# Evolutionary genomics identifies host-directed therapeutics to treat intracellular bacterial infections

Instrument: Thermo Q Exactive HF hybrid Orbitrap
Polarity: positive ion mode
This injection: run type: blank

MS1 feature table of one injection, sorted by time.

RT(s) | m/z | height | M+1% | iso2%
83 | 149.0788 | 1.0e6 | - | -
83 | 185.2011 | 9.9e5 | - | -
83 | 401.2617 | 9.7e5 | - | -
83 | 379.2486 | 7.8e5 | - | -
83 | 214.2527 | 6.9e5 | - | -
83 | 357.2358 | 6.7e5 | - | -
83 | 806.5535 | 6.1e5 | - | -
83 | 780.5382 | 5.8e5 | - | -
83 | 423.2747 | 5.7e5 | 80 | -
83 | 746.5678 | 5.4e5 | 39 | -
83 | 445.2878 | 5.2e5 | 37 | -
83 | 174.1311 | 4.5e5 | - | -
83 | 744.5522 | 4.2e5 | - | -
83 | 81.3933 | 3.6e5 | - | -
83 | 752.6060 | 3.0e5 | - | -
83 | 766.5365 | 2.8e5 | - | -
83 | 228.2321 | 2.8e5 | - | -
83 | 384.3470 | 2.6e5 | - | -
83 | 84.2839 | 2.3e5 | - | -
83 | 87.0553 | 1.6e5 | - | -
83 | 740.5228 | 1.6e5 | - | -
83 | 136.1121 | 1.3e5 | - | -
83 | 84.0808 | 1.1e6 | 8 | -
83 | 230.2113 | 9.6e5 | - | -
83 | 466.1752 | 7.2e5 | 27 | -
83 | 89.0709 | 6.4e5 | - | -
83 | 369.3836 | 6.2e5 | 23 | -
83 | 489.3145 | 3.7e5 | 51 | -
83 | 533.3405 | 3.1e5 | - | -
83 | 768.5517 | 3.0e5 | - | -
83 | 604.3531 | 2.9e5 | - | -
83 | 560.3273 | 2.8e5 | - | -
83 | 229.2274 | 2.1e5 | - | -
83 | 577.3669 | 1.8e5 | 70 | -
83 | 678.5066 | 1.8e5 | - | -
83 | 138.9952 | 1.6e5 | - | -
84 | 272.2582 | 5.0e5 | - | -
84 | 214.1015 | 4.0e5 | - | -
84 | 472.2749 | 3.8e5 | - | -
84 | 511.3270 | 3.3e5 | 46 | -
84 | 209.0663 | 3.3e5 | - | -
84 | 516.3013 | 3.2e5 | - | -
84 | 428.2490 | 2.6e5 | - | -
84 | 384.2226 | 2.3e5 | - | -
84 | 377.2330 | 2.1e5 | - | -
84 | 555.3533 | 2.0e5 | - | -
84 | 171.1855 | 1.8e5 | - | -
84 | 399.2461 | 1.6e5 | - | -
84 | 356.3158 | 1.5e5 | - | -
84 | 214.0738 | 1.5e5 | - | -
84 | 130.0862 | 8.2e5 | - | -
84 | 356.3520 | 8.2e5 | 18 | -
84 | 358.3678 | 5.8e5 | 28 | -
84 | 127.1117 | 5.2e5 | - | -
84 | 200.2371 | 4.0e5 | - | -
84 | 145.1223 | 3.3e5 | - | -
84 | 141.9585 | 2.6e5 | - | -
84 | 182.1902 | 2.5e5 | - | -
84 | 384.3832 | 2.4e5 | - | -
84 | 196.1787 | 2.4e5 | - | -
84 | 430.3891 | 2.4e5 | - | -
84 | 87.0804 | 2.4e5 | - | -
84 | 157.1222 | 1.6e5 | - | -
84 | 202.1074 | 1.2e5 | - | -
84 | 110.0200 | 1.2e5 | - | -
84 | 145.9855 | 1.2e5 | - | -
84 | 101.0961 | 8.3e4 | - | -
85 | 88.1121 | 8.8e5 | - | -
85 | 318.3000 | 6.7e5 | 20 | -
85 | 173.0783 | 6.2e5 | - | -
85 | 214.0801 | 4.4e5 | - | -
85 | 206.1386 | 3.5e5 | - | -
85 | 187.1440 | 2.6e5 | - | -
85 | 219.1742 | 2.4e5 | - | -
85 | 214.0306 | 1.7e5 | - | -
85 | 200.1450 | 1.7e5 | - | -
85 | 178.1074 | 1.5e5 | - | -
85 | 230.1031 | 1.4e5 | - | -
85 | 140.9957 | 1.0e5 | - | -
85 | 328.3208 | 1.0e6 | 23 | -
85 | 138.0913 | 1.0e6 | - | -
85 | 242.2841 | 7.3e5 | 21 | -
85 | 100.1120 | 5.3e5 | - | -
85 | 181.9882 | 4.8e5 | - | -
85 | 385.3783 | 4.4e5 | 27 | -
85 | 258.2426 | 4.3e5 | 14 | -
85 | 183.1855 | 1.8e5 | - | -
85 | 139.9878 | 1.7e5 | - | -
85 | 328.2842 | 1.5e5 | - | -
85 | 126.0549 | 1.3e5 | - | -
85 | 354.9318 | 1.3e5 | - | -
85 | 295.0780 | 1.3e5 | - | -
85 | 372.3470 | 1.2e5 | - | -
85 | 386.3626 | 1.1e5 | - | -
85 | 275.2773 | 1.0e5 | - | -
85 | 170.0271 | 9.7e4 | - | -
85 | 111.0917 | 9.2e4 | - | -
85 | 150.1124 | 7.6e4 | - | -
85 | 235.1690 | 7.6e4 | - | -
85 | 99.0553 | 6.9e4 | - | -
85 | 182.9851 | 1.1e6 | 8 | -
85 | 106.0863 | 3.9e5 | - | -
85 | 125.1073 | 3.7e5 | - | -
85 | 402.3575 | 2.3e5 | - | -
85 | 117.0658 | 1.9e5 | - | -
85 | 214.1482 | 1.3e5 | - | -
85 | 81.0170 | 1.2e5 | - | -
85 | 201.9757 | 1.1e5 | - | -
85 | 245.0954 | 9.3e4 | - | -
85 | 459.0627 | 7.9e4 | - | -
86 | 330.3365 | 3.1e5 | 21 | -
86 | 196.2192 | 1.1e5 | - | -
86 | 202.2158 | 1.0e5 | - | -
86 | 478.9746 | 9.2e4 | - | -
86 | 86.0964 | 4.1e5 | - | -
86 | 248.0777 | 4.1e5 | - | -
86 | 213.0328 | 1.8e5 | - | -
86 | 224.0665 | 1.5e5 | - | -
86 | 276.1188 | 1.1e5 | - | -
86 | 113.0709 | 9.9e4 | - | -
86 | 344.3158 | 9.8e4 | - | -
86 | 676.4541 | 7.7e4 | - | -
86 | 267.1314 | 7.3e4 | - | -
86 | 132.0655 | 6.4e4 | - | -
86 | 244.2632 | 6.3e4 | - | -
87 | 160.1080 | 2.0e5 | - | -
87 | 199.9752 | 1.5e5 | - | -
87 | 172.9563 | 1.1e5 | - | -
87 | 99.0917 | 1.0e5 | - | -
87 | 358.3314 | 9.3e4 | - | -
87 | 122.0713 | 9.2e4 | - | -
87 | 214.1085 | 8.9e4 | - | -
88 | 156.1131 | 6.5e5 | - | -
88 | 129.1022 | 1.7e5 | - | -
88 | 76.0695 | 2.2e5 | - | -
88 | 227.1387 | 2.0e5 | - | -
88 | 97.0760 | 1.1e5 | - | -
88 | 244.2270 | 9.7e4 | - | -
88 | 346.0317 | 7.0e4 | - | -
88 | 105.0707 | 1.0e6 | - | -
88 | 88.1121 | 8.6e5 | - | -
88 | 136.0617 | 6.4e5 | - | -
88 | 104.0644 | 5.8e5 | - | -
88 | 300.2895 | 5.0e5 | 19 | -
88 | 90.0550 | 4.8e5 | - | -
88 | 106.0321 | 4.4e5 | - | -
88 | 85.0509 | 2.6e5 | - | -
88 | 120.0556 | 1.9e5 | - | -
88 | 284.2946 | 1.1e5 | - | -
88 | 103.0581 | 1.1e5 | - | -
88 | 101.0346 | 8.3e4 | - | -
88 | 251.1276 | 7.1e4 | - | -
89 | 260.2220 | 8.4e4 | - | -
89 | 64.0159 | 2.3e5 | - | -
90 | 191.1542 | 7.5e5 | 14 | -
90 | 223.9882 | 6.2e5 | - | -
90 | 196.1189 | 1.3e5 | - | -
90 | 120.1019 | 1.9e5 | - | -
90 | 604.3839 | 1.3e5 | - | -
90 | 303.3086 | 9.7e4 | - | -
90 | 187.1328 | 8.7e4 | - | -
90 | 296.1704 | 7.4e4 | - | -
90 | 88.0505 | 1.2e5 | - | -
90 | 214.0698 | 8.5e4 | - | -
90 | 141.1134 | 8.3e4 | - | -
91 | 93.0738 | 4.1e5 | - | -
91 | 388.3417 | 6.8e4 | - | -
91 | 196.1802 | 2.7e5 | - | -
91 | 175.0964 | 1.2e5 | - | -
91 | 117.0910 | 6.5e4 | - | -
92 | 302.3052 | 4.2e5 | - | -
92 | 196.1611 | 3.9e5 | - | -
92 | 208.1542 | 2.3e5 | - | -
92 | 196.2212 | 9.2e4 | - | -
92 | 152.1281 | 8.0e4 | - | -
92 | 196.1868 | 7.9e4 | - | -
92 | 328.0114 | 7.1e4 | - | -
92 | 171.0763 | 6.8e4 | - | -
92 | 236.9385 | 6.6e4 | - | -
92 | 143.0815 | 1.8e5 | - | -
93 | 144.1382 | 1.0e5 | - | -
93 | 166.1073 | 8.7e4 | - | -
93 | 270.1021 | 3.8e5 | - | -
93 | 196.1589 | 3.0e5 | - | -
93 | 197.1675 | 1.5e5 | - | -
93 | 196.1516 | 8.5e4 | - | -
94 | 175.1077 | 6.5e4 | - | -
94 | 104.0706 | 2.1e5 | - | -
95 | 157.1699 | 2.6e5 | 13 | -
95 | 224.9882 | 8.0e4 | - | -
95 | 229.1992 | 9.0e4 | - | -
95 | 196.1862 | 6.4e4 | - | -
96 | 214.0337 | 1.3e5 | - | -
96 | 196.1514 | 8.4e4 | - | -
97 | 154.0974 | 7.2e4 | - | -
97 | 184.0579 | 9.0e4 | - | -
97 | 154.1226 | 6.7e4 | - | -
98 | 214.1089 | 7.4e4 | - | -
99 | 225.1155 | 3.5e5 | - | -
99 | 112.0505 | 1.4e5 | - | -
99 | 196.1557 | 1.3e5 | - | -
99 | 208.1696 | 9.5e4 | - | -
99 | 326.2536 | 9.5e4 | - | -
99 | 282.1908 | 8.9e4 | - | -
99 | 189.1484 | 7.6e4 | - | -
99 | 420.3320 | 7.5e4 | - | -
99 | 318.3002 | 7.2e4 | - | -
99 | 327.0779 | 6.3e4 | - | -
99 | 132.1019 | 1.0e6 | - | -
99 | 144.0655 | 1.8e5 | - | -
99 | 235.1003 | 1.3e5 | - | -
99 | 663.4528 | 9.0e4 | - | -
99 | 160.0967 | 8.3e4 | - | -
99 | 200.1643 | 7.4e4 | - | -
99 | 208.1334 | 6.4e4 | - | -
100 | 114.0662 | 6.9e5 | - | -
100 | 130.1310 | 5.0e5 | - | -
100 | 141.0657 | 4.8e5 | - | -
100 | 210.1336 | 1.5e5 | - | -
100 | 87.0441 | 8.7e4 | - | -
100 | 181.1214 | 6.5e4 | - | -
100 | 220.1178 | 8.4e4 | - | -
100 | 256.2634 | 8.0e4 | - | -
100 | 183.1016 | 6.6e4 | - | -
100 | 188.1282 | 1.7e5 | - | -
100 | 75.0553 | 1.3e5 | - | -
100 | 214.0703 | 1.2e5 | - | -
100 | 235.1803 | 8.6e4 | - | -
101 | 186.2216 | 8.6e4 | - | -
101 | 81.0447 | 7.0e4 | - | -
101 | 133.0859 | 2.4e5 | - | -
101 | 170.1174 | 2.0e5 | - | -
101 | 432.2378 | 1.3e5 | - | -
101 | 191.1276 | 1.0e5 | - | -
102 | 180.1179 | 3.5e5 | - | -
102 | 143.1065 | 2.7e5 | - | -
102 | 129.7418 | 1.6e5 | - | -
102 | 177.1120 | 1.2e5 | - | -
102 | 145.9855 | 1.1e5 | - | -
102 | 237.1959 | 9.8e4 | - | -
102 | 132.1593 | 1.8e5 | - | -
102 | 223.0536 | 1.5e5 | - | -
102 | 231.2512 | 1.2e5 | - | -
103 | 87.0553 | 2.5e5 | - | -
103 | 129.7428 | 2.3e5 | - | -
103 | 196.1543 | 1.7e5 | - | -
103 | 73.0889 | 1.4e5 | - | -
103 | 200.2007 | 1.2e5 | - | -
103 | 203.9710 | 1.1e5 | - | -
103 | 213.1529 | 1.0e5 | - | -
104 | 216.0945 | 2.3e5 | - | -
104 | 77.0390 | 2.2e5 | - | -
104 | 133.0760 | 8.5e5 | - | -
104 | 230.2476 | 5.5e5 | - | -
104 | 152.1283 | 1.1e5 | - | -
104 | 214.1086 | 9.7e4 | - | -
105 | 214.1013 | 2.8e5 | - | -
105 | 322.3063 | 2.6e5 | - | -
105 | 213.1597 | 1.3e5 | - | -
105 | 272.2581 | 8.8e4 | - | -
105 | 186.1488 | 8.7e4 | - | -
105 | 201.9757 | 2.7e5 | - | -
105 | 199.9752 | 2.0e5 | - | -
105 | 279.1588 | 1.4e5 | - | -
105 | 186.1851 | 1.3e5 | - | -
105 | 81.0447 | 9.5e4 | - | -
105 | 193.1587 | 9.4e4 | - | -
105 | 371.3157 | 9.2e4 | - | -
105 | 200.1643 | 7.5e4 | - | -
106 | 256.1753 | 8.9e5 | 14 | -
106 | 84.0444 | 3.3e5 | - | -
106 | 226.2164 | 3.0e5 | - | -
106 | 262.2374 | 3.0e5 | - | -
106 | 566.5696 | 1.2e5 | - | -
106 | 93.0447 | 1.2e5 | - | -
106 | 210.1333 | 9.0e4 | - | -
106 | 152.1068 | 8.5e4 | - | -
106 | 146.0809 | 8.5e4 | - | -
106 | 130.5771 | 2.5e5 | - | -
106 | 81.0528 | 1.5e5 | - | -
106 | 196.1181 | 1.2e5 | - | -
106 | 216.1957 | 1.2e5 | - | -
106 | 173.1285 | 1.1e5 | - | -
107 | 208.1696 | 8.9e4 | - | -
107 | 95.0604 | 7.5e4 | - | -
108 | 156.1019 | 1.7e5 | - | -
108 | 174.1124 | 1.4e5 | - | -
108 | 170.0963 | 1.4e5 | - | -
108 | 327.0775 | 6.5e4 | - | -
108 | 300.2014 | 8.3e5 | 14 | -
108 | 72.0808 | 5.9e5 | - | -
108 | 173.1010 | 5.5e5 | - | -
108 | 84.0444 | 2.2e5 | - | -
108 | 283.1748 | 2.0e5 | - | -
108 | 125.0710 | 1.2e5 | - | -
108 | 98.0964 | 1.2e5 | - | -
108 | 253.1796 | 9.8e4 | - | -
108 | 235.1538 | 9.4e4 | - | -
108 | 328.0113 | 8.7e4 | - | -
108 | 139.9879 | 8.2e4 | - | -
109 | 663.4527 | 1.1e5 | - | -
109 | 123.0805 | 9.9e4 | - | -
109 | 113.0709 | 8.9e4 | - | -
109 | 89.0709 | 7.4e4 | - | -
109 | 214.1006 | 2.8e5 | - | -
109 | 391.2839 | 1.1e5 | - | -
109 | 232.1135 | 7.9e4 | - | -
109 | 197.1669 | 1.5e5 | - | -
109 | 153.0659 | 6.4e4 | - | -
110 | 130.1334 | 2.9e5 | - | -
110 | 211.1014 | 1.7e5 | - | -
110 | 264.1440 | 7.9e4 | - | -
112 | 214.1085 | 1.0e5 | - | -
112 | 344.2277 | 6.3e5 | 14 | -
112 | 150.0851 | 3.1e5 | - | -
112 | 310.3103 | 9.8e4 | - | -
112 | 171.1379 | 9.7e4 | - | -
112 | 155.1066 | 8.8e4 | - | -
112 | 565.5665 | 2.8e5 | - | -
112 | 87.0441 | 7.4e4 | - | -
113 | 196.1612 | 3.3e5 | - | -
113 | 155.1542 | 1.8e5 | - | -
113 | 231.2513 | 6.4e4 | - | -
113 | 229.1992 | 8.8e4 | - | -
113 | 210.1338 | 6.4e4 | - | -
114 | 388.2540 | 4.7e5 | - | -
114 | 196.1800 | 2.8e5 | - | -
114 | 183.1936 | 1.9e5 | - | -
114 | 94.0651 | 1.8e5 | - | -
114 | 107.9668 | 1.3e5 | - | -
114 | 197.1678 | 1.2e5 | - | -
114 | 279.1589 | 1.1e5 | - | -
114 | 128.1433 | 9.5e4 | - | -
114 | 104.0644 | 9.1e4 | - | -
114 | 188.2007 | 6.4e4 | - | -
114 | 266.1385 | 6.3e4 | - | -
114 | 76.0393 | 6.5e4 | - | -
115 | 77.0390 | 2.3e5 | - | -
115 | 214.1051 | 1.8e5 | - | -
115 | 129.1386 | 2.2e5 | - | -
115 | 240.1025 | 1.6e5 | - | -
115 | 389.2571 | 8.8e4 | - | -
115 | 88.0757 | 7.5e5 | - | -
115 | 125.0597 | 7.5e4 | - | -
117 | 432.2801 | 3.1e5 | 25 | -
117 | 97.0648 | 8.4e4 | - | -
118 | 197.1675 | 1.3e5 | - | -
118 | 179.1277 | 7.2e4 | - | -
118 | 143.0815 | 3.8e5 | 10 | -
118 | 108.0807 | 1.8e5 | - | -
118 | 183.1015 | 9.9e4 | - | -
118 | 220.1696 | 7.0e4 | - | -
118 | 88.1121 | 6.0e5 | - | -
118 | 160.0968 | 2.3e5 | 13 | -
118 | 172.1525 | 1.3e5 | - | -
118 | 209.1535 | 1.3e5 | - | -
118 | 208.1541 | 1.2e5 | - | -
118 | 214.0702 | 9.1e4 | - | -
119 | 114.0913 | 9.3e5 | - | -
119 | 88.0505 | 1.0e5 | - | -
119 | 196.2179 | 8.9e4 | - | -
121 | 246.2426 | 9.8e5 | - | -
121 | 196.1795 | 2.4e5 | - | -
121 | 476.3064 | 1.8e5 | - | -
121 | 227.1751 | 6.7e4 | - | -
122 | 232.1908 | 1.4e5 | - | -
122 | 202.2164 | 2.1e5 | - | -
122 | 224.1492 | 6.6e4 | - | -
123 | 247.2459 | 1.4e5 | - | -
123 | 214.1442 | 9.6e4 | - | -
123 | 243.0021 | 6.3e4 | - | -
123 | 520.3326 | 1.1e5 | - | -
123 | 148.0967 | 1.4e5 | - | -
123 | 196.1526 | 7.9e4 | - | -
124 | 88.1121 | 5.7e5 | - | -
124 | 106.0863 | 4.3e5 | - | -
124 | 214.1092 | 1.1e5 | - | -
124 | 214.0670 | 9.5e4 | - | -
124 | 196.1495 | 8.1e4 | - | -
124 | 142.0040 | 7.9e4 | - | -
125 | 132.1019 | 8.7e5 | - | -
125 | 196.1797 | 2.7e5 | - | -
126 | 214.1494 | 9.7e4 | - | -
126 | 60.0446 | 1.1e6 | - | -
126 | 135.0844 | 6.7e4 | - | -
127 | 141.0909 | 1.4e5 | - | -
127 | 249.1850 | 7.2e4 | - | -
128 | 564.3580 | 7.2e4 | - | -
129 | 88.1120 | 5.9e5 | - | -
129 | 77.0390 | 2.3e5 | - | -
129 | 214.0702 | 1.1e5 | - | -
129 | 214.1118 | 8.0e4 | - | -
129 | 214.0320 | 1.3e5 | - | -
130 | 198.9784 | 1.7e5 | - | -
131 | 132.1019 | 8.4e5 | - | -
131 | 117.0739 | 6.7e4 | - | -
132 | 134.0811 | 1.0e6 | - | -
132 | 116.0706 | 1.0e6 | - | -
133 | 174.1489 | 1.8e5 | - | -
133 | 197.1674 | 1.4e5 | - | -
